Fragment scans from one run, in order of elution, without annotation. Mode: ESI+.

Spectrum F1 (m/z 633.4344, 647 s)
m/z=157.1194; rel_int=8
m/z=241.0764; rel_int=10
m/z=409.1805; rel_int=10
m/z=521.3109; rel_int=18
m/z=521.4694; rel_int=9
m/z=522.3126; rel_int=10
m/z=523.3337; rel_int=10
m/z=523.3869; rel_int=13
m/z=524.3151; rel_int=9
m/z=533.0452; rel_int=11
m/z=587.3978; rel_int=9
m/z=630.4775; rel_int=11
m/z=631.3969; rel_int=14
m/z=633.4327; rel_int=100

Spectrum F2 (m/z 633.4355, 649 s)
m/z=150.1347; rel_int=9
m/z=297.1251; rel_int=7
m/z=316.9825; rel_int=7
m/z=392.1766; rel_int=10
m/z=397.1367; rel_int=8
m/z=410.1949; rel_int=7
m/z=459.2987; rel_int=7
m/z=508.4736; rel_int=7
m/z=521.3106; rel_int=33
m/z=522.3130; rel_int=10
m/z=523.3115; rel_int=14
m/z=631.4000; rel_int=10
m/z=631.5134; rel_int=9
m/z=633.4370; rel_int=100

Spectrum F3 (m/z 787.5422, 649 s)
m/z=132.1034; rel_int=19
m/z=162.0541; rel_int=20
m/z=175.1014; rel_int=22
m/z=195.0016; rel_int=22
m/z=206.1393; rel_int=20
m/z=241.9911; rel_int=19
m/z=261.1743; rel_int=24
m/z=352.8964; rel_int=20
m/z=559.5232; rel_int=20
m/z=705.5521; rel_int=27
m/z=727.5283; rel_int=42
m/z=728.5396; rel_int=24
m/z=785.5279; rel_int=35
m/z=787.5449; rel_int=100

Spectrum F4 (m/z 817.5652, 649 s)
m/z=185.1263; rel_int=12
m/z=203.1287; rel_int=28
m/z=258.1695; rel_int=14
m/z=283.1189; rel_int=13
m/z=290.1814; rel_int=13
m/z=293.1712; rel_int=13
m/z=316.1532; rel_int=13
m/z=481.9946; rel_int=13
m/z=756.5558; rel_int=15
m/z=814.5393; rel_int=74
m/z=815.0426; rel_int=54
m/z=815.5400; rel_int=22
m/z=816.0405; rel_int=37
m/z=817.5681; rel_int=100

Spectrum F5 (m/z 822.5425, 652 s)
m/z=145.0580; rel_int=21
m/z=216.9163; rel_int=20
m/z=265.1091; rel_int=32
m/z=265.1466; rel_int=21
m/z=281.1028; rel_int=52
m/z=283.1195; rel_int=38
m/z=345.1522; rel_int=19
m/z=618.3400; rel_int=21
m/z=761.5167; rel_int=35
m/z=818.5798; rel_int=34
m/z=819.5292; rel_int=65
m/z=819.5846; rel_int=59
m/z=820.5552; rel_int=100
m/z=822.5393; rel_int=95

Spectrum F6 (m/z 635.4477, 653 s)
m/z=226.9516; rel_int=3
m/z=296.3679; rel_int=2
m/z=409.1914; rel_int=5
m/z=411.2079; rel_int=4
m/z=412.1959; rel_int=2
m/z=521.3090; rel_int=7
m/z=522.3138; rel_int=2
m/z=522.3514; rel_int=3
m/z=523.3240; rel_int=14
m/z=524.3249; rel_int=6
m/z=627.3780; rel_int=2
m/z=632.0621; rel_int=2
m/z=633.4327; rel_int=38
m/z=635.4490; rel_int=100

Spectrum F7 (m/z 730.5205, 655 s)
m/z=83.0039; rel_int=11
m/z=188.9313; rel_int=11
m/z=215.1624; rel_int=18
m/z=288.1887; rel_int=12
m/z=585.9500; rel_int=11
m/z=618.4058; rel_int=18
m/z=673.4478; rel_int=12
m/z=685.4412; rel_int=15
m/z=687.4356; rel_int=12
m/z=727.4611; rel_int=11
m/z=727.5071; rel_int=13
m/z=727.9756; rel_int=14
m/z=728.4999; rel_int=35
m/z=730.5161; rel_int=100

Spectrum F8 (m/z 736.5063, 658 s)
m/z=176.0627; rel_int=18
m/z=195.1008; rel_int=40
m/z=226.9519; rel_int=18
m/z=237.0758; rel_int=24
m/z=239.0935; rel_int=39
m/z=288.2006; rel_int=24
m/z=293.1702; rel_int=35
m/z=621.3619; rel_int=17
m/z=623.3774; rel_int=16
m/z=733.4869; rel_int=100
m/z=733.6685; rel_int=20
m/z=733.9880; rel_int=20
m/z=734.5000; rel_int=94
m/z=736.5095; rel_int=80

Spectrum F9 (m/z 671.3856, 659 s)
m/z=166.9699; rel_int=7
m/z=211.0662; rel_int=9
m/z=216.9170; rel_int=8
m/z=279.1595; rel_int=19
m/z=283.2799; rel_int=12
m/z=295.1865; rel_int=8
m/z=335.8690; rel_int=7
m/z=423.7547; rel_int=7
m/z=452.8038; rel_int=10
m/z=467.1973; rel_int=8
m/z=487.0401; rel_int=7
m/z=603.4106; rel_int=8
m/z=669.4354; rel_int=16
m/z=671.3878; rel_int=100

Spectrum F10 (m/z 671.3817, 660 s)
m/z=86.0543; rel_int=13
m/z=90.9776; rel_int=15
m/z=157.0890; rel_int=13
m/z=193.0443; rel_int=13
m/z=220.9574; rel_int=16
m/z=263.1753; rel_int=12
m/z=283.2752; rel_int=19
m/z=299.1947; rel_int=13
m/z=342.2218; rel_int=15
m/z=483.4383; rel_int=13
m/z=646.4369; rel_int=16
m/z=669.2990; rel_int=15
m/z=669.4274; rel_int=18
m/z=671.3810; rel_int=100

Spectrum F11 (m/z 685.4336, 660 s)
m/z=157.1214; rel_int=12
m/z=164.0096; rel_int=47
m/z=225.0434; rel_int=12
m/z=299.0644; rel_int=12
m/z=343.0166; rel_int=15
m/z=355.0708; rel_int=38
m/z=371.0950; rel_int=12
m/z=391.2771; rel_int=14
m/z=429.0885; rel_int=19
m/z=523.4691; rel_int=14
m/z=545.4546; rel_int=13
m/z=644.4302; rel_int=13
m/z=683.4175; rel_int=16
m/z=685.4331; rel_int=100

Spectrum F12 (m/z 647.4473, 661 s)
m/z=190.1219; rel_int=13
m/z=211.0590; rel_int=18
m/z=212.0591; rel_int=13
m/z=229.0691; rel_int=14
m/z=245.1175; rel_int=18
m/z=286.1428; rel_int=27
m/z=287.1470; rel_int=12
m/z=304.1584; rel_int=18
m/z=322.1644; rel_int=15
m/z=350.1564; rel_int=23
m/z=378.2250; rel_int=20
m/z=535.3177; rel_int=32
m/z=644.5137; rel_int=15
m/z=647.4421; rel_int=100

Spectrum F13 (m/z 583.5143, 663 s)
m/z=193.1598; rel_int=5
m/z=242.9211; rel_int=5
m/z=255.1568; rel_int=5
m/z=281.2914; rel_int=7
m/z=282.2770; rel_int=17
m/z=282.8228; rel_int=5
m/z=299.2959; rel_int=5
m/z=325.3201; rel_int=9
m/z=327.3271; rel_int=7
m/z=409.2603; rel_int=5
m/z=536.5200; rel_int=5
m/z=580.4865; rel_int=7
m/z=581.2962; rel_int=7
m/z=583.5148; rel_int=100

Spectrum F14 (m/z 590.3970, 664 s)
m/z=117.0882; rel_int=11
m/z=130.1582; rel_int=15
m/z=186.1236; rel_int=12
m/z=244.1736; rel_int=13
m/z=283.8204; rel_int=11
m/z=313.7047; rel_int=12
m/z=388.8607; rel_int=13
m/z=507.1357; rel_int=11
m/z=543.3981; rel_int=17
m/z=553.4097; rel_int=11
m/z=587.5455; rel_int=100
m/z=588.5013; rel_int=15
m/z=588.5529; rel_int=56
m/z=588.8820; rel_int=12

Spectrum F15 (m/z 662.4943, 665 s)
m/z=90.9790; rel_int=5
m/z=158.9638; rel_int=6
m/z=226.9485; rel_int=5
m/z=308.1756; rel_int=7
m/z=420.3087; rel_int=8
m/z=438.2581; rel_int=7
m/z=440.2433; rel_int=5
m/z=510.5753; rel_int=5
m/z=523.4683; rel_int=6
m/z=524.4697; rel_int=6
m/z=550.3719; rel_int=23
m/z=551.3658; rel_int=8
m/z=623.4252; rel_int=6
m/z=662.4937; rel_int=100

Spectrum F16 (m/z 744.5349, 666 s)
m/z=162.0481; rel_int=14
m/z=185.9296; rel_int=10
m/z=187.0745; rel_int=14
m/z=251.0849; rel_int=13
m/z=288.1921; rel_int=24
m/z=295.0823; rel_int=13
m/z=321.1993; rel_int=12
m/z=589.2963; rel_int=22
m/z=645.3708; rel_int=28
m/z=646.3802; rel_int=18
m/z=647.3664; rel_int=10
m/z=699.4189; rel_int=10
m/z=742.6223; rel_int=11
m/z=744.5373; rel_int=100

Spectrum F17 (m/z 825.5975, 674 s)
m/z=265.1060; rel_int=23
m/z=291.2170; rel_int=17
m/z=334.1638; rel_int=24
m/z=335.1510; rel_int=15
m/z=335.1765; rel_int=15
m/z=351.1615; rel_int=28
m/z=352.1764; rel_int=35
m/z=389.2076; rel_int=22
m/z=391.2829; rel_int=15
m/z=477.3230; rel_int=25
m/z=478.3301; rel_int=20
m/z=564.9478; rel_int=18
m/z=768.5464; rel_int=23
m/z=825.5959; rel_int=100

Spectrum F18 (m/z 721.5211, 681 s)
m/z=244.1369; rel_int=21
m/z=262.1463; rel_int=21
m/z=308.1537; rel_int=17
m/z=363.2503; rel_int=36
m/z=381.2669; rel_int=30
m/z=497.2812; rel_int=37
m/z=498.2763; rel_int=27
m/z=499.2840; rel_int=25
m/z=533.3869; rel_int=19
m/z=551.4030; rel_int=30
m/z=656.4869; rel_int=18
m/z=717.4359; rel_int=17
m/z=719.5455; rel_int=19
m/z=721.5266; rel_int=100

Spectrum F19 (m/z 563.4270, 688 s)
m/z=118.0887; rel_int=17
m/z=226.9490; rel_int=17
m/z=300.3168; rel_int=12
m/z=310.3124; rel_int=13
m/z=381.2607; rel_int=13
m/z=451.3040; rel_int=18
m/z=515.3317; rel_int=16
m/z=520.3384; rel_int=12
m/z=560.5126; rel_int=17
m/z=561.3265; rel_int=51
m/z=561.3785; rel_int=18
m/z=561.4013; rel_int=14
m/z=561.4089; rel_int=16
m/z=563.4288; rel_int=100

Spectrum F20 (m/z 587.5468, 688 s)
m/z=115.0773; rel_int=15
m/z=158.9608; rel_int=13
m/z=176.0665; rel_int=25
m/z=214.8423; rel_int=15
m/z=277.9771; rel_int=13
m/z=289.6951; rel_int=11
m/z=300.0310; rel_int=13
m/z=387.2383; rel_int=11
m/z=435.3465; rel_int=11
m/z=444.2763; rel_int=12
m/z=459.3235; rel_int=13
m/z=553.8599; rel_int=13
m/z=584.5120; rel_int=11
m/z=587.5488; rel_int=100

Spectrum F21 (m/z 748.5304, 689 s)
m/z=87.0547; rel_int=11
m/z=251.0884; rel_int=31
m/z=253.1082; rel_int=15
m/z=636.3959; rel_int=14
m/z=666.5292; rel_int=14
m/z=667.5319; rel_int=20
m/z=688.5121; rel_int=47
m/z=689.5136; rel_int=29
m/z=702.3969; rel_int=12
m/z=710.3805; rel_int=12
m/z=744.5375; rel_int=33
m/z=745.5383; rel_int=30
m/z=746.5348; rel_int=12
m/z=748.5294; rel_int=100

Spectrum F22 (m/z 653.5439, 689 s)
m/z=192.1350; rel_int=31
m/z=226.9521; rel_int=20
m/z=236.1316; rel_int=26
m/z=262.1092; rel_int=26
m/z=264.1238; rel_int=100
m/z=264.1703; rel_int=15
m/z=265.1281; rel_int=20
m/z=282.1318; rel_int=18
m/z=283.1361; rel_int=20
m/z=432.2270; rel_int=22
m/z=495.2658; rel_int=25
m/z=544.3598; rel_int=52
m/z=546.3725; rel_int=28
m/z=607.3821; rel_int=20

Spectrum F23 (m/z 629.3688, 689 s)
m/z=132.9847; rel_int=12
m/z=158.9612; rel_int=18
m/z=200.9525; rel_int=20
m/z=226.9453; rel_int=10
m/z=233.0744; rel_int=11
m/z=256.9556; rel_int=11
m/z=269.8568; rel_int=10
m/z=273.1881; rel_int=15
m/z=323.0473; rel_int=12
m/z=349.2068; rel_int=11
m/z=371.1503; rel_int=12
m/z=626.4087; rel_int=12
m/z=627.6509; rel_int=11
m/z=629.3697; rel_int=100

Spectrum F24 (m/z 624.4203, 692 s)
m/z=226.9511; rel_int=14
m/z=327.0856; rel_int=11
m/z=383.1561; rel_int=12
m/z=439.2043; rel_int=37
m/z=440.2094; rel_int=11
m/z=441.2128; rel_int=11
m/z=495.2695; rel_int=100
m/z=496.2716; rel_int=31
m/z=497.2788; rel_int=13
m/z=551.3282; rel_int=69
m/z=552.3307; rel_int=24
m/z=583.4794; rel_int=11
m/z=607.3893; rel_int=21
m/z=621.4033; rel_int=13

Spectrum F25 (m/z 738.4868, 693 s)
m/z=130.1612; rel_int=37
m/z=132.1030; rel_int=27
m/z=226.9479; rel_int=30
m/z=288.1996; rel_int=71
m/z=391.2841; rel_int=20
m/z=551.3330; rel_int=32
m/z=553.3530; rel_int=27
m/z=575.4256; rel_int=100
m/z=576.4293; rel_int=43
m/z=607.3910; rel_int=52
m/z=608.4031; rel_int=24
m/z=735.4584; rel_int=27
m/z=735.4807; rel_int=30
m/z=736.4562; rel_int=46

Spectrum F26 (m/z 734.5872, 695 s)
m/z=130.1611; rel_int=18
m/z=177.0859; rel_int=11
m/z=216.9167; rel_int=10
m/z=226.9515; rel_int=11
m/z=286.1788; rel_int=18
m/z=287.1814; rel_int=11
m/z=288.1384; rel_int=12
m/z=288.1963; rel_int=100
m/z=289.2006; rel_int=28
m/z=394.9569; rel_int=10
m/z=396.8040; rel_int=10
m/z=430.9171; rel_int=10
m/z=436.2818; rel_int=11
m/z=551.3209; rel_int=12

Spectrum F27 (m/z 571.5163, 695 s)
m/z=107.9704; rel_int=15
m/z=133.0861; rel_int=18
m/z=135.0105; rel_int=19
m/z=155.0978; rel_int=16
m/z=162.0530; rel_int=15
m/z=176.0649; rel_int=38
m/z=235.1716; rel_int=14
m/z=253.2772; rel_int=17
m/z=288.1905; rel_int=16
m/z=321.2402; rel_int=18
m/z=377.2051; rel_int=14
m/z=460.3388; rel_int=15
m/z=569.4130; rel_int=14
m/z=571.5179; rel_int=100

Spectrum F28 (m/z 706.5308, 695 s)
m/z=158.9689; rel_int=10
m/z=176.2027; rel_int=11
m/z=226.9522; rel_int=13
m/z=235.1685; rel_int=10
m/z=255.1599; rel_int=11
m/z=260.1646; rel_int=100
m/z=288.2464; rel_int=10
m/z=301.2212; rel_int=14
m/z=438.2836; rel_int=12
m/z=550.4122; rel_int=12
m/z=595.4056; rel_int=15
m/z=704.5156; rel_int=13
m/z=704.9857; rel_int=11
m/z=706.5323; rel_int=36

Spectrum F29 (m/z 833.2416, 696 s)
m/z=221.0847; rel_int=30
m/z=239.0953; rel_int=24
m/z=241.0858; rel_int=16
m/z=281.0530; rel_int=28
m/z=299.0588; rel_int=35
m/z=355.0718; rel_int=100
m/z=356.0706; rel_int=38
m/z=357.0707; rel_int=33
m/z=360.0385; rel_int=15
m/z=416.0378; rel_int=39
m/z=503.1111; rel_int=18
m/z=829.5903; rel_int=19
m/z=830.5963; rel_int=17
m/z=831.6000; rel_int=27

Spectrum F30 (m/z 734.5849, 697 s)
m/z=128.0776; rel_int=8
m/z=216.9217; rel_int=11
m/z=226.9533; rel_int=13
m/z=277.1732; rel_int=8
m/z=286.1784; rel_int=37
m/z=287.1850; rel_int=7
m/z=288.1954; rel_int=100
m/z=289.1995; rel_int=31
m/z=290.2086; rel_int=8
m/z=345.1789; rel_int=10
m/z=575.4313; rel_int=8
m/z=582.3790; rel_int=7
m/z=667.0435; rel_int=9
m/z=689.4567; rel_int=13

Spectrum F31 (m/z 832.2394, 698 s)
m/z=147.0646; rel_int=21
m/z=149.0425; rel_int=25
m/z=221.0836; rel_int=24
m/z=239.0950; rel_int=21
m/z=281.0508; rel_int=16
m/z=295.1171; rel_int=18
m/z=299.0604; rel_int=29
m/z=355.0697; rel_int=100
m/z=356.0707; rel_int=43
m/z=357.0715; rel_int=14
m/z=359.0336; rel_int=19
m/z=415.0362; rel_int=22
m/z=429.0937; rel_int=14
m/z=430.0903; rel_int=16

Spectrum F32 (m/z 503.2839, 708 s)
m/z=121.0998; rel_int=16
m/z=183.0574; rel_int=14
m/z=218.9179; rel_int=17
m/z=389.8449; rel_int=15
m/z=399.2356; rel_int=14
m/z=399.2862; rel_int=17
m/z=404.9388; rel_int=12
m/z=417.2316; rel_int=13
m/z=457.2740; rel_int=12
m/z=463.1060; rel_int=17
m/z=500.4778; rel_int=13
m/z=501.3292; rel_int=16
m/z=501.3766; rel_int=16
m/z=503.2839; rel_int=100

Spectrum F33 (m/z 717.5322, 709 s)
m/z=130.1602; rel_int=56
m/z=133.0770; rel_int=11
m/z=185.1355; rel_int=13
m/z=272.1586; rel_int=12
m/z=274.1877; rel_int=17
m/z=417.7190; rel_int=11
m/z=474.3150; rel_int=42
m/z=475.3120; rel_int=15
m/z=530.3708; rel_int=100
m/z=531.3835; rel_int=26
m/z=532.3848; rel_int=15
m/z=586.4362; rel_int=95
m/z=587.4463; rel_int=32
m/z=588.4514; rel_int=11

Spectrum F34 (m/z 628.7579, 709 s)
m/z=90.9880; rel_int=6
m/z=215.1546; rel_int=5
m/z=302.1841; rel_int=5
m/z=331.2103; rel_int=4
m/z=461.0592; rel_int=5
m/z=474.3142; rel_int=7
m/z=509.2575; rel_int=5
m/z=530.3721; rel_int=22
m/z=530.4413; rel_int=5
m/z=531.3780; rel_int=13
m/z=551.8792; rel_int=5
m/z=586.4368; rel_int=100
m/z=587.4469; rel_int=20
m/z=588.4437; rel_int=5

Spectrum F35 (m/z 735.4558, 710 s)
m/z=106.9607; rel_int=16
m/z=142.1239; rel_int=17
m/z=148.0983; rel_int=16
m/z=287.1779; rel_int=14
m/z=288.1972; rel_int=100
m/z=289.2005; rel_int=30
m/z=474.2797; rel_int=15
m/z=575.4160; rel_int=21
m/z=608.4279; rel_int=15
m/z=609.4323; rel_int=16
m/z=626.4260; rel_int=14
m/z=677.4659; rel_int=27
m/z=733.4985; rel_int=36
m/z=735.4543; rel_int=46

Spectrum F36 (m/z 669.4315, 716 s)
m/z=87.0487; rel_int=14
m/z=90.9719; rel_int=10
m/z=185.9042; rel_int=10
m/z=226.9471; rel_int=27
m/z=233.0095; rel_int=10
m/z=245.0969; rel_int=10
m/z=252.8758; rel_int=14
m/z=439.7675; rel_int=10
m/z=530.3693; rel_int=22
m/z=586.4187; rel_int=13
m/z=634.4140; rel_int=10
m/z=646.9175; rel_int=11
m/z=647.5244; rel_int=10
m/z=669.4390; rel_int=100

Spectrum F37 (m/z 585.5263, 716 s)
m/z=158.9621; rel_int=8
m/z=244.1268; rel_int=7
m/z=283.2832; rel_int=7
m/z=299.3005; rel_int=14
m/z=362.1810; rel_int=9
m/z=374.6685; rel_int=8
m/z=418.2471; rel_int=17
m/z=419.2448; rel_int=8
m/z=474.3112; rel_int=32
m/z=475.3126; rel_int=21
m/z=530.3729; rel_int=20
m/z=531.3820; rel_int=10
m/z=538.5339; rel_int=9
m/z=585.5301; rel_int=100

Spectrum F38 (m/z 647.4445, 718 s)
m/z=157.1183; rel_int=7
m/z=200.1171; rel_int=4
m/z=224.8802; rel_int=4
m/z=226.9508; rel_int=6
m/z=233.1832; rel_int=5
m/z=395.8351; rel_int=5
m/z=500.2104; rel_int=5
m/z=535.3270; rel_int=11
m/z=587.5044; rel_int=4
m/z=591.4021; rel_int=9
m/z=608.4176; rel_int=100
m/z=609.4185; rel_int=19
m/z=644.4001; rel_int=4
m/z=645.4801; rel_int=6

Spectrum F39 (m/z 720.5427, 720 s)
m/z=193.1582; rel_int=8
m/z=211.1064; rel_int=7
m/z=226.9511; rel_int=17
m/z=243.1334; rel_int=10
m/z=274.1837; rel_int=8
m/z=441.2164; rel_int=8
m/z=452.3018; rel_int=8
m/z=453.3011; rel_int=7
m/z=497.2804; rel_int=100
m/z=498.2817; rel_int=46
m/z=608.4009; rel_int=7
m/z=609.4131; rel_int=8
m/z=717.4240; rel_int=16
m/z=720.5449; rel_int=32

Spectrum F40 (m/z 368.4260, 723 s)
m/z=90.9787; rel_int=9
m/z=101.0677; rel_int=10
m/z=171.0640; rel_int=7
m/z=176.0650; rel_int=9
m/z=183.1871; rel_int=9
m/z=184.8969; rel_int=8
m/z=201.7590; rel_int=9
m/z=216.1799; rel_int=7
m/z=255.2396; rel_int=10
m/z=298.2068; rel_int=8
m/z=310.2448; rel_int=8
m/z=324.3321; rel_int=10
m/z=325.3344; rel_int=9
m/z=368.4276; rel_int=100

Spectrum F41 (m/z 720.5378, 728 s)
m/z=274.1831; rel_int=10
m/z=325.1988; rel_int=12
m/z=496.2870; rel_int=12
m/z=497.2842; rel_int=54
m/z=498.2900; rel_int=21
m/z=548.3986; rel_int=14
m/z=567.3358; rel_int=11
m/z=577.5123; rel_int=11
m/z=608.4110; rel_int=45
m/z=623.3848; rel_int=14
m/z=678.5191; rel_int=11
m/z=717.4016; rel_int=12
m/z=718.3859; rel_int=10
m/z=720.5376; rel_int=100

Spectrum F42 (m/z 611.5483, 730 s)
m/z=121.0014; rel_int=10
m/z=160.0307; rel_int=7
m/z=175.0344; rel_int=7
m/z=222.9810; rel_int=8
m/z=312.0395; rel_int=8
m/z=327.3436; rel_int=9
m/z=354.3502; rel_int=7
m/z=480.2702; rel_int=14
m/z=569.4822; rel_int=7
m/z=588.4100; rel_int=8
m/z=609.4197; rel_int=14
m/z=609.5536; rel_int=10
m/z=609.9463; rel_int=7
m/z=611.5496; rel_int=100

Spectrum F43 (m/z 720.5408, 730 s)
m/z=226.9473; rel_int=7
m/z=233.1747; rel_int=10
m/z=324.1430; rel_int=9
m/z=352.8990; rel_int=13
m/z=392.2772; rel_int=10
m/z=437.2771; rel_int=9
m/z=496.2946; rel_int=8
m/z=497.2819; rel_int=21
m/z=498.2859; rel_int=18
m/z=548.3989; rel_int=12
m/z=587.4431; rel_int=10
m/z=608.4156; rel_int=27
m/z=623.0161; rel_int=9
m/z=720.5401; rel_int=100

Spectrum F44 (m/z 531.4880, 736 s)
m/z=90.9784; rel_int=48
m/z=132.9879; rel_int=23
m/z=158.9655; rel_int=32
m/z=160.9708; rel_int=19
m/z=176.0681; rel_int=24
m/z=200.9555; rel_int=20
m/z=206.9971; rel_int=21
m/z=226.9503; rel_int=54
m/z=281.7370; rel_int=25
m/z=296.9009; rel_int=21
m/z=493.3573; rel_int=21
m/z=529.3445; rel_int=20
m/z=529.5698; rel_int=23
m/z=531.4868; rel_int=100

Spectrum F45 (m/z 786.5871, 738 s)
m/z=115.0788; rel_int=17
m/z=158.9683; rel_int=19
m/z=215.1583; rel_int=13
m/z=226.9522; rel_int=20
m/z=281.1796; rel_int=14
m/z=282.9357; rel_int=11
m/z=334.2429; rel_int=12
m/z=355.1712; rel_int=12
m/z=358.2386; rel_int=15
m/z=385.8764; rel_int=12
m/z=582.7878; rel_int=12
m/z=783.1789; rel_int=12
m/z=784.5733; rel_int=52
m/z=786.5869; rel_int=100

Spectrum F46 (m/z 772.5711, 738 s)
m/z=99.0989; rel_int=18
m/z=175.0334; rel_int=21
m/z=207.1357; rel_int=17
m/z=233.1066; rel_int=12
m/z=234.1125; rel_int=12
m/z=298.0251; rel_int=12
m/z=354.2053; rel_int=12
m/z=362.9282; rel_int=11
m/z=391.2863; rel_int=30
m/z=392.2929; rel_int=26
m/z=430.9146; rel_int=15
m/z=519.3561; rel_int=20
m/z=573.3724; rel_int=12
m/z=772.5712; rel_int=100

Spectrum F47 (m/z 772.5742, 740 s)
m/z=76.9002; rel_int=14
m/z=124.1248; rel_int=14
m/z=180.8141; rel_int=17
m/z=226.9524; rel_int=22
m/z=315.0153; rel_int=15
m/z=335.2227; rel_int=30
m/z=364.6983; rel_int=15
m/z=391.2917; rel_int=30
m/z=451.9975; rel_int=18
m/z=504.1053; rel_int=15
m/z=519.3601; rel_int=17
m/z=603.1340; rel_int=23
m/z=701.4514; rel_int=14
m/z=772.5756; rel_int=100

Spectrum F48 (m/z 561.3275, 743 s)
m/z=95.0874; rel_int=14
m/z=162.0517; rel_int=14
m/z=165.1309; rel_int=14
m/z=175.1358; rel_int=13
m/z=176.0652; rel_int=36
m/z=198.0965; rel_int=16
m/z=226.9523; rel_int=24
m/z=255.1601; rel_int=13
m/z=288.9998; rel_int=16
m/z=521.3787; rel_int=16
m/z=536.3538; rel_int=13
m/z=559.3802; rel_int=68
m/z=559.5192; rel_int=79
m/z=561.3251; rel_int=100

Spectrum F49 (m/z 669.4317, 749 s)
m/z=87.0466; rel_int=22
m/z=158.9646; rel_int=27
m/z=226.9545; rel_int=29
m/z=241.0682; rel_int=27
m/z=261.1644; rel_int=16
m/z=268.9446; rel_int=19
m/z=294.9778; rel_int=19
m/z=394.9763; rel_int=17
m/z=403.0291; rel_int=20
m/z=430.9198; rel_int=18
m/z=520.9340; rel_int=17
m/z=535.5220; rel_int=19
m/z=537.3730; rel_int=20
m/z=669.4410; rel_int=100

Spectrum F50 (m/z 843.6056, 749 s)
m/z=65.9298; rel_int=16
m/z=158.9629; rel_int=20
m/z=175.0355; rel_int=14
m/z=177.1194; rel_int=14
m/z=226.9514; rel_int=22
m/z=288.2023; rel_int=15
m/z=392.2117; rel_int=15
m/z=558.8457; rel_int=14
m/z=691.4309; rel_int=15
m/z=697.4605; rel_int=15
m/z=784.6006; rel_int=14
m/z=840.6185; rel_int=17
m/z=841.6347; rel_int=27
m/z=843.6151; rel_int=100

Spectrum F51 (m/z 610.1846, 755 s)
m/z=149.0454; rel_int=28
m/z=167.0560; rel_int=25
m/z=200.9530; rel_int=24
m/z=221.0855; rel_int=36
m/z=239.0949; rel_int=75
m/z=266.9963; rel_int=28
m/z=281.0481; rel_int=23
m/z=285.0119; rel_int=26
m/z=299.0623; rel_int=37
m/z=344.9765; rel_int=27
m/z=355.0688; rel_int=100
m/z=356.0688; rel_int=40
m/z=357.0686; rel_int=42
m/z=418.9907; rel_int=37

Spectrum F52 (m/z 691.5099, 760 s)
m/z=162.9967; rel_int=10
m/z=216.9224; rel_int=19
m/z=226.9560; rel_int=11
m/z=296.9955; rel_int=10
m/z=425.2531; rel_int=9
m/z=506.3261; rel_int=10
m/z=535.3333; rel_int=10
m/z=549.4855; rel_int=11
m/z=578.3692; rel_int=15
m/z=579.3866; rel_int=12
m/z=620.5078; rel_int=11
m/z=689.4349; rel_int=11
m/z=689.4953; rel_int=31
m/z=691.5070; rel_int=100

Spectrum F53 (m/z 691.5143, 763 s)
m/z=164.0088; rel_int=15
m/z=216.9243; rel_int=15
m/z=226.9533; rel_int=11
m/z=237.1026; rel_int=12
m/z=319.0071; rel_int=11
m/z=434.2917; rel_int=11
m/z=536.3354; rel_int=11
m/z=577.3687; rel_int=17
m/z=579.3777; rel_int=18
m/z=600.7283; rel_int=12
m/z=648.4631; rel_int=13
m/z=689.4297; rel_int=20
m/z=689.5006; rel_int=55
m/z=691.5139; rel_int=100

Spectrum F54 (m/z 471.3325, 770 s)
m/z=123.1211; rel_int=15
m/z=132.0909; rel_int=10
m/z=148.9074; rel_int=10
m/z=172.1393; rel_int=13
m/z=175.9920; rel_int=18
m/z=249.2380; rel_int=10
m/z=268.0625; rel_int=13
m/z=342.7130; rel_int=10
m/z=349.3210; rel_int=11
m/z=454.4047; rel_int=10
m/z=469.3099; rel_int=16
m/z=469.3651; rel_int=12
m/z=469.3984; rel_int=21
m/z=471.3308; rel_int=100

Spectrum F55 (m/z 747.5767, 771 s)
m/z=123.0792; rel_int=4
m/z=177.0880; rel_int=4
m/z=265.1800; rel_int=5
m/z=376.9547; rel_int=4
m/z=509.0840; rel_int=4
m/z=523.3290; rel_int=6
m/z=537.3900; rel_int=8
m/z=635.4500; rel_int=7
m/z=642.4536; rel_int=4
m/z=652.7432; rel_int=4
m/z=689.1761; rel_int=4
m/z=744.5083; rel_int=4
m/z=745.5615; rel_int=23
m/z=747.5743; rel_int=100

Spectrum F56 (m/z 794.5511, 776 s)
m/z=130.1607; rel_int=53
m/z=132.1032; rel_int=44
m/z=226.9506; rel_int=17
m/z=245.9416; rel_int=13
m/z=314.2043; rel_int=12
m/z=495.2574; rel_int=14
m/z=551.3314; rel_int=49
m/z=552.3373; rel_int=20
m/z=607.3958; rel_int=100
m/z=608.3967; rel_int=43
m/z=609.3973; rel_int=12
m/z=663.4587; rel_int=99
m/z=664.4606; rel_int=51
m/z=725.4378; rel_int=12

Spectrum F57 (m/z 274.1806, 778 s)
m/z=104.9308; rel_int=17
m/z=130.0696; rel_int=16
m/z=131.0714; rel_int=13
m/z=133.0497; rel_int=14
m/z=147.0681; rel_int=23
m/z=157.0523; rel_int=13
m/z=175.0627; rel_int=60
m/z=176.0629; rel_int=12
m/z=176.1341; rel_int=11
m/z=188.0757; rel_int=24
m/z=207.0564; rel_int=12
m/z=207.0879; rel_int=12
m/z=216.0949; rel_int=12
m/z=274.1821; rel_int=100

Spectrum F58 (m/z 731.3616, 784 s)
m/z=685.3130; rel_int=8
m/z=686.3189; rel_int=100
m/z=687.3207; rel_int=90
m/z=688.3246; rel_int=21

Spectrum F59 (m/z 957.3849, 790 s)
m/z=132.9876; rel_int=16
m/z=226.9501; rel_int=100
m/z=290.1752; rel_int=15
m/z=294.9373; rel_int=30
m/z=295.1652; rel_int=18
m/z=295.1700; rel_int=16
m/z=298.8140; rel_int=13
m/z=302.2187; rel_int=12
m/z=430.9225; rel_int=13
m/z=628.9445; rel_int=12
m/z=629.8571; rel_int=13
m/z=685.4406; rel_int=12
m/z=686.4659; rel_int=14
m/z=687.4437; rel_int=15

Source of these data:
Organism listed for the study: Homo sapiens
Acquired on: maXis
Preparation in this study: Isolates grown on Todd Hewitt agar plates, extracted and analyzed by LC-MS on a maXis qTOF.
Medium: Todd Hewitt agar
Material: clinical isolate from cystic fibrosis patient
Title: CF Strains Todd Hewitt Agar
Tags: Cystic fibrosis, bacterial isolates
